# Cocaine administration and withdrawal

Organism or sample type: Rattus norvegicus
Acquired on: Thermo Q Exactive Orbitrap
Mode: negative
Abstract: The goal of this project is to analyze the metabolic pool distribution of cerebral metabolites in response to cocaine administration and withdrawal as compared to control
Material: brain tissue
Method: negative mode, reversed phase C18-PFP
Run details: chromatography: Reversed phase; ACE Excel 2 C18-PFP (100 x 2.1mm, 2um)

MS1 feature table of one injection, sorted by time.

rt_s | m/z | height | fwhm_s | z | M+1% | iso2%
301 | 700.5 | 6.0e3 | 9 | 1 | 60 | -
302 | 447.3 | 2.7e4 | 2 | 1 | 30 | -
302 | 211.2 | 2.5e4 | 2 | 1 | 15 | -
302 | 313.3 | 1.9e4 | 5 | 1 | 32 | -
302 | 927.2 | 1.0e4 | 4 | - | - | -
302 | 532.3 | 9.8e3 | 2 | - | - | -
302 | 531.2 | 8.6e3 | 4 | - | - | -
302 | 215.2 | 8.1e3 | 4 | - | - | -
302 | 575.3 | 7.8e3 | 4 | 1 | 47 | -
302 | 629.3 | 7.7e3 | 4 | - | - | -
302 | 829.5 | 7.1e3 | 2 | - | - | -
302 | 853.7 | 6.3e3 | 3 | - | - | -
302 | 556.3 | 6.1e3 | 4 | - | - | -
302 | 562.5 | 6.1e3 | 8 | - | - | -
302 | 373.1 | 6.0e3 | 2 | - | - | -
302 | 378.4 | 6.0e3 | 5 | - | - | -
302 | 765.1 | 5.6e3 | 10 | - | - | -
302 | 726.2 | 5.5e3 | 3 | - | - | -
302 | 449.2 | 3.1e4 | 2 | - | - | -
302 | 299.0 | 2.3e4 | 2 | 1 | 33 | -
302 | 285.1 | 2.0e4 | 2 | - | - | -
302 | 334.6 | 1.4e4 | 2 | - | - | -
302 | 451.2 | 7.0e3 | 7 | - | - | -
302 | 893.9 | 6.5e3 | 3 | - | - | -
302 | 151.1 | 6.4e3 | 3 | - | - | -
302 | 227.2 | 3.7e4 | 2 | 1 | 15 | -
302 | 341.3 | 2.1e4 | 2 | 1 | 31 | -
302 | 511.3 | 1.1e4 | 3 | - | - | -
302 | 617.1 | 6.1e3 | 2 | - | - | -
302 | 680.1 | 5.7e3 | 4 | - | - | -
302 | 523.3 | 5.6e3 | 2 | - | - | -
302 | 875.3 | 5.4e3 | 6 | 1 | 60 | -
303 | 607.4 | 2.4e4 | 2 | 1 | 18 | -
303 | 417.1 | 1.6e4 | 2 | - | - | -
303 | 962.0 | 8.0e3 | 3 | - | - | -
303 | 414.6 | 7.1e3 | 4 | - | - | -
303 | 720.2 | 5.4e3 | 7 | - | - | -
303 | 914.3 | 9.9e3 | 3 | - | - | -
303 | 908.6 | 7.7e3 | 2 | - | - | -
304 | 353.0 | 1.9e4 | 2 | - | - | -
304 | 184.1 | 1.8e4 | 63 | - | - | -
304 | 206.3 | 1.6e4 | 2 | - | - | -
304 | 291.3 | 1.5e4 | 7 | - | - | -
304 | 436.7 | 9.9e3 | 2 | - | - | -
304 | 435.4 | 7.8e3 | 2 | - | - | -
304 | 284.3 | 7.5e3 | 1 | - | - | -
304 | 842.1 | 6.2e3 | 3 | - | - | -
304 | 982.7 | 6.1e3 | 5 | - | - | -
304 | 911.4 | 6.1e3 | 6 | - | - | -
304 | 934.7 | 5.6e3 | 2 | - | - | -
304 | 802.7 | 5.4e3 | 4 | - | - | -
304 | 670.4 | 5.3e3 | 8 | - | - | -
304 | 396.2 | 7.9e3 | 2 | - | - | -
304 | 656.1 | 6.9e3 | 4 | - | - | -
304 | 366.2 | 6.3e3 | 4 | - | - | -
304 | 806.1 | 6.3e3 | 7 | - | - | -
305 | 361.0 | 2.5e4 | 2 | 1 | 40 | -
305 | 185.1 | 2.5e4 | 5 | 1 | 21 | -
305 | 239.2 | 2.2e4 | 2 | - | - | -
305 | 397.3 | 9.8e3 | 6 | - | - | -
305 | 205.1 | 9.2e3 | 2 | - | - | -
305 | 941.8 | 6.6e3 | 4 | - | - | -
305 | 549.2 | 6.3e3 | 3 | - | - | -
305 | 573.2 | 6.0e3 | 7 | - | - | -
305 | 385.3 | 1.1e4 | 2 | - | - | -
305 | 370.4 | 1.1e4 | 2 | - | - | -
305 | 524.5 | 9.2e3 | 2 | - | - | -
305 | 949.4 | 7.3e3 | 4 | - | - | -
305 | 789.2 | 7.1e3 | 4 | - | - | -
305 | 462.3 | 6.9e3 | 3 | - | - | -
305 | 428.5 | 6.6e3 | 8 | - | - | -
305 | 909.7 | 6.3e3 | 2 | - | - | -
305 | 925.4 | 6.0e3 | 3 | - | - | -
305 | 805.3 | 5.9e3 | 11 | - | - | -
305 | 439.3 | 5.7e3 | 4 | - | - | -
305 | 675.8 | 5.5e3 | 3 | - | - | -
305 | 695.1 | 5.5e3 | 4 | - | - | -
305 | 479.3 | 1.6e4 | 3 | 1 | 39 | 29
305 | 953.0 | 1.2e4 | 4 | - | - | -
305 | 518.1 | 7.0e3 | 4 | - | - | -
305 | 800.3 | 6.8e3 | 3 | - | - | -
305 | 444.9 | 6.7e3 | 6 | - | - | -
305 | 826.7 | 6.2e3 | 3 | - | - | -
306 | 209.2 | 2.3e4 | 2 | - | - | -
306 | 517.2 | 1.3e4 | 3 | - | - | -
306 | 245.2 | 1.2e4 | 2 | - | - | -
306 | 457.1 | 9.9e3 | 2 | - | - | -
306 | 356.8 | 9.9e3 | 3 | - | - | -
306 | 633.3 | 7.4e3 | 5 | - | - | -
306 | 983.4 | 7.2e3 | 2 | - | - | -
306 | 697.1 | 6.1e3 | 6 | - | - | -
306 | 817.1 | 6.1e3 | 5 | - | - | -
306 | 919.5 | 6.0e3 | 4 | - | - | -
306 | 437.1 | 5.7e3 | 3 | - | - | -
306 | 498.4 | 2.4e4 | 3 | - | - | -
306 | 265.3 | 1.7e4 | 3 | - | - | -
306 | 325.3 | 1.2e4 | 3 | - | - | -
306 | 412.3 | 1.1e4 | 4 | - | - | -
306 | 375.2 | 7.9e3 | 5 | - | - | -
306 | 500.4 | 7.4e3 | 6 | - | - | -
306 | 368.3 | 6.3e3 | 7 | - | - | -
306 | 975.1 | 6.1e3 | 4 | - | - | -
306 | 588.4 | 5.4e3 | 4 | - | - | -
306 | 790.0 | 5.4e3 | 3 | 1 | 60 | -
307 | 315.3 | 3.1e4 | 2 | - | - | -
307 | 421.2 | 7.9e3 | 4 | - | - | -
307 | 982.1 | 6.5e3 | 5 | - | - | -
307 | 610.2 | 6.1e3 | 5 | - | - | -
307 | 301.0 | 2.6e4 | 2 | 1 | 20 | -
307 | 463.2 | 2.2e4 | 2 | - | - | -
307 | 999.8 | 1.1e4 | 2 | - | - | -
307 | 432.3 | 1.1e4 | 3 | - | - | -
307 | 611.3 | 9.1e3 | 4 | 1 | 60 | -
308 | 681.3 | 3.0e4 | 2 | 1 | 44 | -
308 | 288.2 | 1.8e4 | 3 | - | - | -
308 | 294.3 | 1.5e4 | 5 | - | - | -
308 | 900.6 | 1.3e4 | 5 | - | - | -
308 | 951.8 | 1.2e4 | 4 | - | - | -
308 | 233.2 | 9.9e3 | 6 | - | - | -
308 | 93.0 | 9.2e3 | 16 | - | - | -
308 | 725.1 | 7.9e3 | 3 | - | - | -
308 | 809.0 | 7.4e3 | 2 | - | - | -
308 | 714.6 | 7.3e3 | 2 | - | - | -
308 | 842.5 | 7.0e3 | 4 | - | - | -
308 | 866.4 | 5.8e3 | 4 | - | - | -
308 | 337.2 | 2.1e4 | 2 | - | - | -
308 | 329.3 | 2.0e4 | 2 | - | - | -
308 | 401.2 | 1.1e4 | 2 | - | - | -
308 | 362.4 | 9.7e3 | 2 | - | - | -
308 | 419.3 | 9.0e3 | 4 | - | - | -
308 | 966.1 | 9.0e3 | 4 | - | - | -
308 | 761.3 | 8.8e3 | 3 | - | - | -
308 | 338.4 | 8.3e3 | 3 | - | - | -
308 | 865.7 | 7.7e3 | 7 | - | - | -
308 | 310.5 | 7.1e3 | 4 | - | - | -
308 | 926.0 | 7.0e3 | 3 | - | - | -
308 | 411.3 | 7.0e3 | 3 | - | - | -
308 | 820.3 | 6.3e3 | 7 | - | - | -
308 | 884.1 | 5.9e3 | 5 | - | - | -
308 | 420.4 | 5.8e3 | 5 | - | - | -
308 | 476.1 | 5.8e3 | 3 | - | - | -
308 | 795.3 | 5.4e3 | 5 | - | - | -
308 | 448.4 | 3.6e4 | 2 | 1 | 32 | -
308 | 290.2 | 3.1e4 | 2 | - | - | -
308 | 679.3 | 2.3e4 | 2 | 1 | 49 | -
308 | 951.3 | 1.9e4 | 4 | - | - | -
308 | 499.4 | 1.2e4 | 4 | - | - | -
308 | 430.3 | 1.1e4 | 2 | - | - | -
308 | 493.0 | 1.1e4 | 4 | - | - | -
308 | 701.7 | 1.0e4 | 3 | - | - | -
308 | 722.6 | 9.0e3 | 2 | - | - | -
308 | 742.5 | 7.5e3 | 5 | - | - | -
308 | 357.2 | 7.3e3 | 9 | - | - | -
308 | 861.1 | 6.2e3 | 4 | - | - | -
308 | 976.3 | 6.2e3 | 3 | - | - | -
308 | 988.7 | 5.9e3 | 7 | - | - | -
308 | 628.4 | 5.8e3 | 5 | - | - | -
308 | 515.4 | 5.8e3 | 6 | - | - | -
308 | 427.4 | 5.6e3 | 5 | - | - | -
308 | 563.3 | 5.4e3 | 5 | - | - | -
309 | 857.4 | 2.5e4 | 4 | - | - | -
309 | 740.6 | 2.0e4 | 5 | - | - | -
309 | 993.1 | 1.9e4 | 1 | - | - | -
309 | 882.2 | 1.7e4 | 4 | - | - | -
309 | 235.2 | 1.6e4 | 2 | - | - | -
309 | 964.1 | 1.4e4 | 2 | - | - | -
309 | 701.1 | 1.2e4 | 5 | - | - | -
309 | 992.1 | 1.2e4 | 3 | - | - | -
309 | 304.4 | 1.2e4 | 3 | - | - | -
309 | 784.6 | 1.1e4 | 2 | - | - | -
309 | 447.4 | 1.1e4 | 5 | - | - | -
309 | 738.5 | 8.1e3 | 3 | - | - | -
309 | 721.5 | 7.5e3 | 3 | - | - | -
309 | 974.7 | 6.9e3 | 6 | - | - | -
309 | 236.3 | 6.7e3 | 2 | - | - | -
309 | 792.0 | 6.6e3 | 4 | - | - | -
309 | 354.3 | 6.1e3 | 7 | - | - | -
309 | 460.3 | 5.7e3 | 7 | - | - | -
309 | 792.6 | 5.5e3 | 3 | - | - | -
309 | 457.4 | 3.2e4 | 2 | 1 | 44 | -
309 | 403.2 | 1.9e4 | 2 | - | - | -
309 | 985.9 | 1.9e4 | 3 | - | - | -
309 | 320.3 | 1.5e4 | 2 | - | - | -
309 | 867.5 | 1.4e4 | 5 | - | - | -
309 | 305.3 | 1.2e4 | 5 | - | - | -
309 | 940.1 | 1.0e4 | 3 | - | - | -
309 | 739.1 | 1.0e4 | 2 | - | - | -
310 | 402.2 | 3.5e4 | 2 | - | - | -
310 | 319.3 | 3.1e4 | 6 | - | - | -
310 | 475.1 | 1.9e4 | 3 | 1 | 30 | -
310 | 506.4 | 8.2e3 | 2 | - | - | -
310 | 555.0 | 7.1e3 | 3 | - | - | -
310 | 531.3 | 6.9e3 | 6 | 1 | 45 | -
310 | 169.1 | 6.4e3 | 6 | - | - | -
310 | 175.1 | 6.3e3 | 3 | - | - | -
310 | 306.3 | 6.2e3 | 3 | - | - | -
310 | 518.4 | 6.1e3 | 4 | - | - | -
310 | 879.2 | 5.8e3 | 4 | - | - | -
310 | 774.5 | 5.4e3 | 2 | - | - | -
310 | 535.6 | 3.1e4 | 3 | - | - | -
